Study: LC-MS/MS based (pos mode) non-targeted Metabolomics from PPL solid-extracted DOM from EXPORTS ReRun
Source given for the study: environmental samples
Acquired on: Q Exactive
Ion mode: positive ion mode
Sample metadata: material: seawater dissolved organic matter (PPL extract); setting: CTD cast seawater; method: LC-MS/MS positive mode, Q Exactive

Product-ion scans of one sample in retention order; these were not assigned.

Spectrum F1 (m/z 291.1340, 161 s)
291.1325 100
274.1080 24
273.1185 18
246.1117 13
245.1193 18
228.1008 10
227.1062 13
217.0853 12
203.1061 12
203.0686 12
201.0910 10
175.0747 14
173.0957 14
157.1007 13
145.1008 11
143.0851 11
121.0647 13
93.0701 15

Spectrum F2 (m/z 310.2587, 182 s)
292.1197 12
264.1229 5
250.1801 6
246.1134 6
232.0962 4
74.0970 100
59.0498 7
57.0706 8

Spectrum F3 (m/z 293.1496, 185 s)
293.1487 100
275.1357 23
248.1272 25
247.0967 22
229.0865 23
219.1024 20
217.9976 26
201.0910 30
187.1115 28
187.0753 22
175.0747 21
173.0958 27
159.1169 19
159.0800 33
147.0803 18
145.1011 22
133.1015 21
131.0852 19

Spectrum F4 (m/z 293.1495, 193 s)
293.1486 100
275.1364 15
263.1405 15
248.1280 15
247.1438 15
217.9800 11
217.9530 11
206.1187 14
201.0914 17
187.1113 12
187.0744 18
173.0961 13
161.0960 11
159.0807 13
145.1012 13
136.0761 14
135.1170 14
122.0606 14

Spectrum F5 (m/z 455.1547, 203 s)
455.1528 14
420.4113 5
419.1320 5
387.1145 6
377.1269 7
345.1365 7
257.2402 5
257.0804 7
241.0860 7
239.1077 7
225.0914 6
215.1059 8
196.0704 5
127.0388 5
109.0646 7
75.1003 11
74.0971 100
57.0707 9

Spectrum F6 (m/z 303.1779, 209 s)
303.1763 100
257.1172 8
243.1019 5
239.1070 6
229.1223 8
229.0860 5
218.9603 6
215.1065 7
211.1109 7
201.0905 6
197.0958 5
187.1114 5
185.0957 6
183.1164 6
169.1008 5
157.1009 5
143.0854 5
131.0860 4

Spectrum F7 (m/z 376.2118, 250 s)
376.2100 100
358.2005 11
332.2198 8
316.1221 3
302.1396 3
277.1085 3
268.1369 3
206.1176 33
153.0912 7
151.0761 3
145.1011 4
135.0809 5
125.0963 6
107.0859 6
93.0703 5
83.0493 3
74.0971 44
57.0705 5

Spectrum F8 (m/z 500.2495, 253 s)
218.0810 10
74.0971 100
57.0706 11

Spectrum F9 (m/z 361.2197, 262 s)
361.2179 100
315.1596 6
315.1221 8
297.1118 6
269.1166 8
255.1369 7
255.1011 8
241.1213 9
227.1066 9
219.1973 10
213.0908 6
211.1109 8
199.1116 6
197.0961 6
185.0957 7
169.1006 6
157.1007 8
74.0968 8

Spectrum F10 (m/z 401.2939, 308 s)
223.1116 4
205.1773 6
204.1750 4
183.1634 12
74.0970 100
57.0706 4

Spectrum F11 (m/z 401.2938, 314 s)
183.1621 8
75.1005 5
74.0970 100
57.0706 5

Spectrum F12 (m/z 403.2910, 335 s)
385.1656 5
357.1704 5
331.2090 14
297.1460 6
293.1538 4
279.1392 5
265.1217 6
223.1110 5
218.1923 10
218.1656 6
213.1270 4
211.1122 5
197.0961 4
183.1629 6
161.0958 4
119.0855 4
105.0700 5
74.0970 100

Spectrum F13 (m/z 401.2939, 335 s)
253.1228 4
218.1029 12
183.1626 9
183.1167 4
119.0859 4
75.1004 5
74.0970 100
57.0705 5

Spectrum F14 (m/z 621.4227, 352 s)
218.0737 11
185.1597 12
183.1621 48
147.1859 11
74.0971 100

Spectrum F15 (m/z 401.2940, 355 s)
183.1623 10
74.0971 100

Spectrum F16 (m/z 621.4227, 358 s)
303.3253 4
218.0584 10
218.0328 5
185.1597 11
183.1622 46
147.1857 10
74.0971 100

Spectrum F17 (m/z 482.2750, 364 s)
216.9917 13
74.0970 100
57.0706 11

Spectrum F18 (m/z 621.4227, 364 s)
185.1587 14
183.1625 52
147.1857 10
74.0971 100

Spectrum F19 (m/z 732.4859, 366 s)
185.1593 34
183.1625 64
147.1856 10
74.0970 100

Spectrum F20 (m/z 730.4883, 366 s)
292.2279 4
185.1595 16
183.1624 81
147.1856 15
74.0970 100

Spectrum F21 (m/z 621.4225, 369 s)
185.1594 13
183.1624 52
147.1857 10
74.0970 100

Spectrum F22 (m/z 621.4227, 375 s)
185.1584 11
183.1623 45
147.1854 10
74.0970 100

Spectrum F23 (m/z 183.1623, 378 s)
168.0936 4
159.9690 6
155.0857 4
131.9744 7
113.9641 18
90.9479 4
74.0971 100
72.9375 9
57.0706 12

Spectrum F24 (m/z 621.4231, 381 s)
185.1594 11
183.1624 44
147.1860 9
74.0971 100

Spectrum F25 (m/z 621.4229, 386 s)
185.1593 12
183.1622 52
147.1858 8
74.0970 100

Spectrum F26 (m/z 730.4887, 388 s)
292.2278 6
185.1594 16
183.1623 81
147.1857 14
74.0971 100

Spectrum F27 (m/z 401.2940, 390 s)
183.1628 12
74.0971 100

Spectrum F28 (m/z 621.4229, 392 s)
218.2422 4
185.1595 11
183.1623 50
147.1857 9
74.0970 100

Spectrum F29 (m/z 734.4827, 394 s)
185.1592 40
183.1624 51
147.1856 11
74.0970 100

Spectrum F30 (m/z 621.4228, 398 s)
185.1595 12
183.1624 46
147.1857 8
74.0971 100

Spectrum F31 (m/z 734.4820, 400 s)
185.1595 42
183.1625 39
147.1859 13
74.0971 100

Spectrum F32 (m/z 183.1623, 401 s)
159.9692 4
155.9749 5
155.0853 5
131.9745 8
113.9641 14
90.9482 6
74.0971 100
72.9378 7
57.0706 8

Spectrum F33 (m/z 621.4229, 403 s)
185.1591 12
183.1624 49
147.1858 10
74.0971 100

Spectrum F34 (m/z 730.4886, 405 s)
292.2290 5
217.8015 6
185.1593 16
183.1623 82
147.1857 15
74.0971 100

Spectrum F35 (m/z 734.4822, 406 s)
219.1251 8
185.1595 46
184.1654 5
183.1624 46
147.1856 10
74.0971 100

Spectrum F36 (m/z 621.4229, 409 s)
185.1593 12
183.1623 55
147.1856 10
74.0970 100

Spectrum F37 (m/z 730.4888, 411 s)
292.2267 5
217.7833 4
185.1594 18
183.1622 86
147.1858 12
74.0970 100

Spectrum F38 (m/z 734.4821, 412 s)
294.2260 5
185.1590 49
184.1651 5
183.1622 52
147.1856 11
75.1002 5
74.0970 100

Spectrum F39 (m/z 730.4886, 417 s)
292.2291 5
185.1593 16
183.1623 88
147.1855 14
74.0970 100

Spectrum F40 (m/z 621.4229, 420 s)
185.1594 14
183.1623 51
147.1854 9
74.0971 100

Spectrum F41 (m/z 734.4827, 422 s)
294.2232 5
185.1593 49
183.1625 52
147.1855 12
74.0971 100

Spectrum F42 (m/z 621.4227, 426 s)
185.1591 10
183.1622 50
147.1857 8
74.0970 100

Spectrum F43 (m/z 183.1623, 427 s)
168.0931 4
159.9692 5
155.9741 5
131.9746 7
113.9640 19
74.0970 100
72.9377 8
57.0706 9

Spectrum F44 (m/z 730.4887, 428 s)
292.2268 4
185.1595 18
183.1624 91
147.1858 16
74.0971 100

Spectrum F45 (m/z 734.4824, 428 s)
185.1593 46
183.1623 46
147.1857 12
74.0970 100

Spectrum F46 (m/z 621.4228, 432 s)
185.1591 11
183.1623 48
147.1854 8
74.0970 100

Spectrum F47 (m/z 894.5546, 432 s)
703.4645 5
470.4114 5
403.2902 27
401.2913 15
303.3232 6
292.2274 6
185.1593 38
183.1624 100
147.1858 23
137.1157 5
78.0369 5
74.0971 94

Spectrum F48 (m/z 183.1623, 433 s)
177.9570 4
159.9696 6
155.9748 8
155.0858 5
131.9738 9
113.9640 17
74.0970 100
72.9378 8
57.0706 9

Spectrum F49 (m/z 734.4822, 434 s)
294.2249 6
223.9171 4
185.1592 43
184.1652 4
183.1622 47
147.1853 14
74.0970 100

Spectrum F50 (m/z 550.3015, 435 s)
74.0970 100
57.0706 11

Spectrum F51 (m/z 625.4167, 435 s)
303.3332 10
185.1592 27
183.1623 20
147.1855 7
74.0971 100

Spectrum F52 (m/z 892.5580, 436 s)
403.2910 9
401.2946 24
292.2281 6
185.1592 10
183.1623 100
147.1854 10
74.0970 62

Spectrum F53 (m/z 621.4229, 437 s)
217.8393 5
185.1593 13
183.1623 50
147.1857 10
74.0970 100

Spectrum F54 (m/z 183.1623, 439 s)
155.9744 4
131.9741 7
113.9639 17
74.0971 100
72.9378 8
57.0706 9

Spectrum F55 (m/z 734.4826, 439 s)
223.9270 4
185.1593 43
183.1624 42
147.1859 11
74.0970 100

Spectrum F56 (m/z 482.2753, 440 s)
218.2094 14
74.0971 100
57.0707 10

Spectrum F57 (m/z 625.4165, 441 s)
185.1585 25
183.1626 21
147.1857 6
74.0970 100

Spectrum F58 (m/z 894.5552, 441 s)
403.2892 22
401.2939 17
310.6661 4
292.2274 10
218.0940 8
218.0675 15
185.1588 25
183.1623 100
147.1856 15
127.9139 4
74.0970 81

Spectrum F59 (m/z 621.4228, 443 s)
217.8327 6
185.1593 12
183.1623 47
147.1858 9
74.0970 100

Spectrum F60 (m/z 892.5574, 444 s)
680.9651 5
660.1442 5
403.2897 10
401.2951 26
386.3013 5
330.9225 4
292.2277 5
217.7957 33
185.1588 10
183.1624 100
147.1850 17
74.0971 74

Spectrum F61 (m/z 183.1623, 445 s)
159.9689 5
155.9743 6
131.9743 10
113.9639 18
90.9481 4
74.0970 100
72.9377 9
57.0706 9

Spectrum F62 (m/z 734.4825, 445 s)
294.2252 5
223.9183 4
185.1594 43
183.1624 49
147.1861 14
74.0970 100

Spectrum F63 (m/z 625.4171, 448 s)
185.1595 30
183.1624 15
147.1851 5
75.1004 6
74.0971 100

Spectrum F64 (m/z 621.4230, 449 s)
185.1595 13
183.1623 49
147.1855 11
74.0970 100

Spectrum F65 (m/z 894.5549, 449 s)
405.2863 7
403.2901 24
401.2928 15
355.8556 4
303.3195 6
294.2257 5
292.2272 7
185.1593 30
183.1626 100
147.1855 14
74.0971 74

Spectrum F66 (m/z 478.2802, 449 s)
74.0970 100
57.0706 11

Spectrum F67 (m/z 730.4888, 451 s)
292.2291 4
185.1594 19
183.1623 87
147.1857 14
74.0970 100

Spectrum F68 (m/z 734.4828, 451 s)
294.2277 5
223.9220 5
185.1593 46
183.1624 47
147.1852 12
74.0971 100

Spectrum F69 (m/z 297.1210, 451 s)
297.1197 100
270.1100 71
251.1420 11
237.1276 35
209.1331 7
175.0845 11
148.0724 7
105.0337 8
81.0706 6
81.0317 41

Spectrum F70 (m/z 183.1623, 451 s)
159.9692 5
155.9741 4
131.9742 8
113.9639 19
74.0971 100
72.9378 7
57.0706 12

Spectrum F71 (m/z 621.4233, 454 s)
185.1593 15
183.1623 52
147.1856 10
74.0970 100

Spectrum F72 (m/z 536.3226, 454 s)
303.3316 5
217.2472 5
217.2220 18
74.0970 100
57.0706 12

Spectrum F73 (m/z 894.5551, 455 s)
764.8657 4
403.2920 18
401.2917 9
303.3366 5
294.2223 5
292.2257 6
185.1589 28
183.1624 100
147.1857 14
74.0970 82

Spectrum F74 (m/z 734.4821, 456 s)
185.1593 45
183.1624 50
147.1859 11
74.0970 100
